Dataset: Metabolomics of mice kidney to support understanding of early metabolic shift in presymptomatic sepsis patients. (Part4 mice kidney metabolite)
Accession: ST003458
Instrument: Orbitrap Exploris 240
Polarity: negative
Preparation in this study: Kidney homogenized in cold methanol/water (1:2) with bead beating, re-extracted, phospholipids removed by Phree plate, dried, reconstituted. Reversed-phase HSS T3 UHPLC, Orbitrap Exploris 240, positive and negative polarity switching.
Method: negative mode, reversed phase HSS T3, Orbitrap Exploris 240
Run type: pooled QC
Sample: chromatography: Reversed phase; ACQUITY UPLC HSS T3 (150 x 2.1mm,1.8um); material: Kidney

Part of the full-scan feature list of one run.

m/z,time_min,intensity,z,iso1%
288.157,5.19,6.3e4,-,-
389.204,5.19,5.9e4,-,-
383.071,5.19,5.8e4,-,-
373.173,5.20,1.1e5,-,-
132.868,5.21,3.2e5,-,-
136.863,5.21,1.0e5,-,-
255.822,5.21,8.5e4,-,-
357.225,5.21,5.6e4,-,-
553.238,5.22,1.4e5,-,-
197.902,5.22,1.3e5,-,-
743.349,5.22,1.0e5,-,-
484.289,5.22,9.2e4,-,-
195.811,5.22,5.9e4,-,-
219.863,5.22,5.3e4,-,-
332.031,5.24,3.7e5,-,-
322.003,5.24,3.6e5,-,-
311.974,5.24,3.4e5,-,-
308.125,5.24,2.1e5,-,-
313.971,5.24,2.0e5,-,-
323.999,5.24,1.1e5,-,-
287.034,5.24,1.1e5,-,-
286.026,5.24,8.2e4,-,-
402.113,5.24,8.1e4,-,-
486.268,5.24,7.0e4,-,-
329.220,5.24,5.2e4,-,-
371.071,5.25,2.0e5,-,-
197.808,5.25,7.4e4,-,-
558.290,5.25,6.3e4,-,-
257.078,5.25,5.9e4,-,-
324.095,5.25,5.8e4,-,-
286.973,5.26,2.6e5,-,-
276.945,5.26,2.4e5,-,-
231.947,5.26,2.2e5,-,-
155.874,5.26,2.1e5,-,-
187.861,5.26,1.7e5,-,-
267.924,5.26,1.6e5,-,-
312.921,5.26,1.2e5,-,-
266.916,5.26,1.2e5,-,-
241.976,5.26,1.1e5,-,-
266.090,5.26,1.0e5,-,-
304.889,5.26,1.0e5,-,-
269.921,5.26,1.0e5,-,-
302.893,5.26,9.1e4,-,-
314.918,5.26,8.4e4,-,-
276.031,5.26,8.0e4,-,-
304.026,5.26,8.0e4,-,-
278.942,5.26,7.7e4,-,-
725.846,5.26,7.2e4,2,71
268.913,5.26,7.1e4,-,-
821.907,5.26,6.8e4,2,107
134.865,5.27,2.5e5,-,-
281.114,5.27,2.0e5,-,-
231.871,5.27,8.2e4,-,-
161.850,5.27,6.7e4,-,-
129.867,5.27,5.8e4,-,-
227.997,5.28,3.7e5,-,-
127.870,5.28,2.9e5,-,-
219.845,5.28,2.2e5,-,-
307.856,5.28,8.9e4,-,-
462.221,5.29,1.7e5,-,-
375.969,5.29,9.6e4,-,-
385.997,5.29,7.7e4,-,-
123.902,5.29,7.4e4,-,-
182.897,5.29,6.4e4,-,-
283.141,5.29,5.9e4,-,-
357.961,5.30,3.5e5,-,-
344.183,5.30,2.7e5,-,-
359.958,5.30,2.5e5,-,-
321.985,5.30,2.3e5,-,-
332.014,5.30,1.3e5,-,-
323.982,5.30,8.6e4,-,-
385.257,5.30,5.8e4,-,-
367.990,5.30,5.3e4,-,-
377.965,5.30,5.2e4,-,-
342.002,5.31,2.5e5,-,-
341.013,5.31,1.8e5,-,-
531.222,5.31,1.3e5,-,-
315.065,5.31,1.1e5,-,-
343.010,5.31,1.0e5,-,-
359.230,5.31,8.5e4,-,-
314.057,5.31,6.9e4,-,-
317.065,5.31,5.8e4,-,-
363.011,5.31,5.7e4,-,-
305.036,5.33,1.1e5,-,-
400.231,5.33,6.6e4,-,-
397.061,5.34,2.8e5,-,-
209.057,5.34,1.4e5,-,-
407.933,5.34,1.1e5,-,-
346.162,5.34,1.1e5,-,-
427.991,5.34,1.1e5,-,-
382.993,5.34,9.0e4,-,-
417.962,5.34,7.6e4,-,-
309.109,5.35,3.2e5,-,-
233.012,5.35,1.6e5,-,-
295.094,5.35,1.5e5,-,-
202.072,5.35,1.3e5,-,-
290.118,5.35,1.0e5,-,-
389.168,5.35,9.6e4,-,-
277.083,5.35,7.9e4,-,-
357.214,5.35,7.0e4,-,-
387.189,5.35,6.0e4,-,-
292.130,5.36,3.8e5,-,-
131.035,5.36,1.5e5,-,-
438.162,5.36,8.4e4,-,-
316.152,5.36,6.9e4,-,-
475.243,5.37,3.7e5,1,24
455.155,5.37,3.6e5,1,14
482.174,5.37,2.0e5,-,-
419.179,5.37,9.9e4,-,-
521.248,5.37,8.5e4,-,-
387.225,5.37,7.7e4,-,-
511.219,5.37,7.1e4,-,-
330.167,5.37,6.5e4,-,-
478.162,5.37,5.3e4,-,-
390.954,5.38,2.1e5,-,-
302.066,5.38,2.0e5,-,-
400.983,5.38,1.3e5,-,-
266.090,5.38,1.2e5,-,-
392.951,5.38,1.1e5,-,-
411.012,5.38,9.4e4,-,-
304.063,5.38,9.3e4,-,-
301.131,5.38,9.2e4,-,-
459.930,5.38,9.2e4,-,-
276.981,5.38,8.0e4,-,-
287.010,5.38,7.4e4,-,-
134.047,5.38,7.2e4,-,-
312.958,5.38,5.3e4,-,-
395.157,5.39,1.2e5,-,-
373.220,5.39,9.1e4,-,-
469.959,5.39,6.7e4,-,-
479.988,5.39,5.9e4,-,-
845.401,5.39,5.8e4,-,-
210.950,5.39,5.4e4,-,-
236.060,5.39,5.3e4,-,-
397.061,5.40,2.0e5,-,-
320.886,5.42,5.3e4,-,-
183.848,5.43,2.3e5,-,-
288.989,5.43,2.1e5,-,-
278.960,5.43,1.9e5,-,-
269.939,5.43,1.7e5,-,-
233.963,5.43,1.4e5,-,-
74.025,5.43,1.2e5,-,-
189.858,5.43,1.1e5,-,-
271.937,5.43,1.1e5,-,-
314.937,5.43,1.0e5,-,-
400.013,5.43,9.8e4,-,-
268.932,5.43,9.6e4,-,-
391.981,5.43,9.4e4,-,-
304.908,5.43,8.6e4,-,-
316.934,5.43,8.3e4,-,-
410.042,5.43,8.2e4,-,-
243.991,5.43,8.0e4,-,-
278.046,5.43,7.5e4,-,-
306.905,5.43,7.0e4,-,-
306.041,5.43,6.5e4,-,-
324.966,5.43,6.4e4,-,-
280.957,5.43,6.3e4,-,-
387.189,5.43,5.5e4,-,-
233.097,5.44,2.3e5,-,-
389.984,5.44,1.6e5,-,-
357.961,5.44,1.4e5,-,-
221.842,5.44,1.4e5,-,-
359.958,5.44,1.0e5,-,-
257.914,5.44,7.6e4,-,-
153.900,5.44,7.2e4,-,-
257.819,5.44,7.0e4,-,-
581.270,5.44,5.6e4,-,-
207.837,5.45,1.7e5,-,-
185.845,5.45,1.7e5,-,-
172.868,5.45,1.4e5,-,-
389.187,5.45,9.0e4,-,-
240.855,5.45,8.4e4,-,-
321.985,5.45,8.0e4,-,-
745.375,5.45,8.0e4,-,-
168.836,5.45,7.5e4,-,-
172.830,5.45,7.3e4,-,-
167.928,5.45,7.1e4,-,-
446.139,5.45,5.7e4,-,-
170.871,5.46,2.4e5,-,-
136.910,5.46,2.1e5,-,-
336.859,5.46,1.9e5,1,10
336.157,5.46,1.6e5,-,-
238.858,5.46,1.3e5,-,-
256.955,5.46,1.2e5,-,-
193.877,5.46,8.4e4,-,-
197.890,5.46,7.5e4,-,-
92.920,5.46,6.3e4,-,-
127.870,5.47,3.0e5,-,-
217.866,5.47,3.0e5,-,-
227.894,5.47,2.3e5,-,-
221.947,5.47,2.2e5,-,-
137.899,5.47,2.2e5,-,-
180.900,5.47,2.1e5,-,-
229.874,5.47,2.1e5,-,-
164.836,5.47,2.0e5,-,-
128.878,5.47,1.7e5,-,-
205.840,5.47,1.6e5,-,-
180.973,5.47,1.5e5,-,-
211.918,5.47,1.4e5,-,-
170.833,5.47,1.2e5,-,-
177.957,5.47,1.1e5,-,-
248.887,5.47,9.2e4,-,-
326.830,5.47,8.9e4,-,-
149.887,5.47,8.1e4,-,-
163.847,5.47,7.8e4,-,-
138.907,5.47,7.6e4,-,-
359.183,5.47,6.7e4,-,-
549.305,5.47,6.4e4,-,-
258.916,5.47,6.2e4,-,-
213.915,5.47,5.5e4,-,-
126.881,5.48,2.6e5,-,-
123.902,5.48,8.2e4,-,-
148.879,5.48,5.2e4,-,-
307.016,5.49,2.2e5,-,-
385.031,5.49,1.4e5,-,-
416.129,5.49,8.8e4,-,-
499.705,5.49,8.5e4,-,-
330.022,5.49,6.5e4,-,-
386.118,5.49,6.5e4,-,-
334.959,5.49,5.5e4,-,-
340.128,5.51,4.0e5,-,-
475.983,5.51,3.5e5,1,26
286.177,5.51,3.4e5,-,-
558.161,5.51,2.8e5,1,29
188.093,5.51,2.0e5,-,-
512.156,5.51,1.8e5,-,-
418.144,5.51,1.8e5,-,-
321.001,5.51,1.4e5,-,-
318.167,5.51,1.4e5,-,-
308.125,5.51,1.2e5,-,-
296.987,5.51,1.2e5,-,-
304.151,5.51,1.2e5,-,-
376.011,5.51,1.2e5,-,-
302.136,5.51,1.1e5,-,-
386.039,5.51,1.1e5,-,-
263.026,5.51,1.0e5,-,-
463.983,5.51,8.9e4,-,-
298.985,5.51,7.7e4,-,-
262.018,5.51,7.4e4,-,-
390.150,5.51,7.3e4,-,-
244.083,5.51,6.8e4,-,-
457.145,5.51,6.2e4,-,-
338.112,5.51,6.0e4,-,-
335.042,5.51,5.9e4,-,-
315.049,5.51,5.8e4,-,-
766.039,5.51,5.5e4,-,-
199.007,5.51,5.3e4,-,-
154.089,5.52,2.9e5,-,-
400.179,5.52,2.8e5,-,-
273.055,5.52,2.7e5,-,-
607.269,5.52,2.5e5,-,-
513.163,5.52,2.4e5,-,-
447.176,5.52,2.2e5,-,-
442.173,5.52,2.1e5,1,37
437.144,5.52,2.0e5,-,-
394.162,5.52,1.9e5,-,-
161.045,5.52,1.9e5,-,-
326.060,5.52,1.8e5,-,-
685.284,5.52,1.7e5,-,-
240.109,5.52,1.3e5,-,-
360.177,5.52,1.3e5,-,-
157.931,5.52,1.3e5,-,-
488.177,5.52,1.3e5,-,-
603.107,5.52,1.1e5,-,-
436.135,5.52,1.1e5,-,-
129.019,5.52,1.0e5,-,-
288.156,5.52,9.9e4,-,-
255.044,5.52,9.6e4,-,-
302.080,5.52,9.5e4,-,-
85.030,5.52,8.7e4,-,-
213.124,5.52,8.6e4,-,-
591.107,5.52,8.1e4,-,-
480.145,5.52,7.7e4,-,-
330.167,5.52,7.2e4,-,-
191.020,5.52,7.1e4,-,-
305.989,5.52,7.0e4,-,-
186.934,5.52,6.9e4,-,-
203.082,5.52,6.8e4,-,-
429.978,5.52,6.7e4,-,-
301.152,5.52,6.2e4,-,-
416.217,5.52,6.1e4,-,-
458.153,5.52,5.7e4,-,-
125.036,5.52,5.7e4,-,-
513.129,5.53,3.9e5,1,22
304.079,5.53,3.6e5,-,-
357.226,5.53,2.7e5,-,-
171.116,5.53,2.5e5,-,-
316.188,5.53,2.4e5,1,19
489.167,5.53,2.0e5,-,-
297.122,5.53,1.7e5,-,-
261.146,5.53,1.6e5,-,-
331.030,5.53,8.2e4,-,-
316.057,5.53,8.2e4,-,-
357.214,5.53,7.9e4,-,-
405.073,5.53,7.8e4,-,-
301.989,5.53,7.5e4,-,-
261.007,5.53,7.4e4,-,-
503.100,5.53,7.0e4,-,-
399.083,5.53,6.1e4,-,-
312.115,5.53,5.6e4,-,-
386.005,5.54,1.5e5,-,-
310.118,5.54,1.5e5,-,-
375.977,5.54,1.2e5,-,-
375.139,5.54,1.2e5,-,-
388.174,5.54,1.1e5,-,-
388.134,5.54,7.5e4,-,-
316.151,5.54,7.4e4,-,-
316.038,5.54,6.0e4,-,-
320.173,5.55,4.0e5,-,-
453.170,5.55,2.1e5,-,-
392.128,5.55,1.9e5,-,-
274.141,5.55,1.8e5,1,13
426.089,5.55,1.7e5,-,-
435.112,5.55,1.7e5,-,-
427.096,5.55,1.6e5,-,-
550.111,5.55,1.3e5,-,-
505.079,5.55,9.6e4,-,-
505.113,5.55,9.3e4,-,-
434.123,5.55,9.0e4,-,-
362.139,5.55,8.6e4,-,-
402.149,5.55,7.9e4,-,-
233.012,5.55,6.6e4,-,-
371.266,5.56,2.8e5,-,-
118.993,5.56,2.1e5,-,-
366.131,5.56,1.9e5,-,-
462.257,5.56,1.8e5,-,-
416.251,5.56,1.8e5,-,-
324.133,5.56,1.7e5,-,-
488.200,5.56,1.3e5,-,-
318.167,5.56,1.2e5,-,-
348.120,5.56,1.2e5,-,-
229.937,5.56,1.2e5,-,-
556.195,5.56,1.0e5,-,-
382.062,5.56,6.0e4,-,-
381.155,5.57,3.9e5,-,-
418.039,5.57,3.7e5,-,-
564.194,5.57,3.5e5,-,-
583.118,5.57,2.8e5,1,34
497.063,5.57,2.7e5,-,-
232.931,5.57,2.7e5,1,18
661.134,5.57,2.4e5,-,-
459.171,5.57,2.4e5,-,-
188.941,5.57,2.1e5,1,16
426.072,5.57,2.1e5,1,45
345.178,5.57,1.9e5,-,-
587.007,5.57,1.7e5,-,-
318.010,5.57,1.7e5,-,-
210.026,5.57,1.5e5,-,-
143.952,5.57,1.2e5,-,-
399.114,5.57,1.2e5,-,-
253.968,5.57,1.1e5,-,-
383.151,5.57,1.0e5,-,-
315.167,5.57,9.5e4,-,-
294.030,5.57,9.5e4,-,-
442.053,5.57,9.3e4,-,-
175.942,5.57,9.0e4,-,-
472.077,5.57,8.9e4,-,-
117.056,5.57,8.9e4,-,-
374.049,5.57,8.3e4,-,-
420.034,5.57,8.1e4,-,-
293.938,5.57,8.1e4,-,-
297.939,5.57,8.0e4,-,-
437.084,5.57,7.3e4,-,-
280.041,5.57,7.3e4,-,-
395.169,5.57,7.1e4,-,-
301.933,5.57,7.1e4,-,-
575.006,5.57,6.9e4,-,-
387.224,5.57,6.9e4,-,-
421.927,5.57,6.8e4,-,-
189.940,5.57,6.6e4,-,-
308.007,5.57,6.3e4,-,-
141.936,5.57,5.4e4,-,-
337.957,5.57,5.4e4,-,-
265.004,5.58,3.6e5,-,-
630.182,5.58,3.3e5,-,-
467.933,5.58,3.2e5,1,25
244.130,5.58,2.6e5,-,-
408.176,5.58,1.8e5,-,-
312.951,5.58,1.8e5,-,-
302.172,5.58,1.5e5,-,-
393.102,5.58,1.1e5,-,-
377.989,5.58,1.1e5,-,-
254.976,5.58,1.1e5,-,-
322.980,5.58,1.0e5,-,-
302.136,5.58,8.5e4,-,-
441.045,5.58,7.0e4,-,-
316.963,5.58,6.8e4,-,-
326.993,5.58,6.2e4,-,-
128.035,5.58,6.0e4,-,-
282.007,5.58,5.7e4,-,-
314.948,5.58,5.6e4,-,-
542.061,5.59,3.0e5,1,31
392.035,5.59,2.8e5,-,-
501.080,5.59,1.7e5,-,-
496.055,5.59,1.7e5,-,-
367.960,5.59,1.6e5,-,-
361.105,5.59,1.4e5,-,-
337.008,5.59,8.8e4,-,-
455.932,5.59,8.4e4,-,-
354.999,5.59,8.2e4,-,-
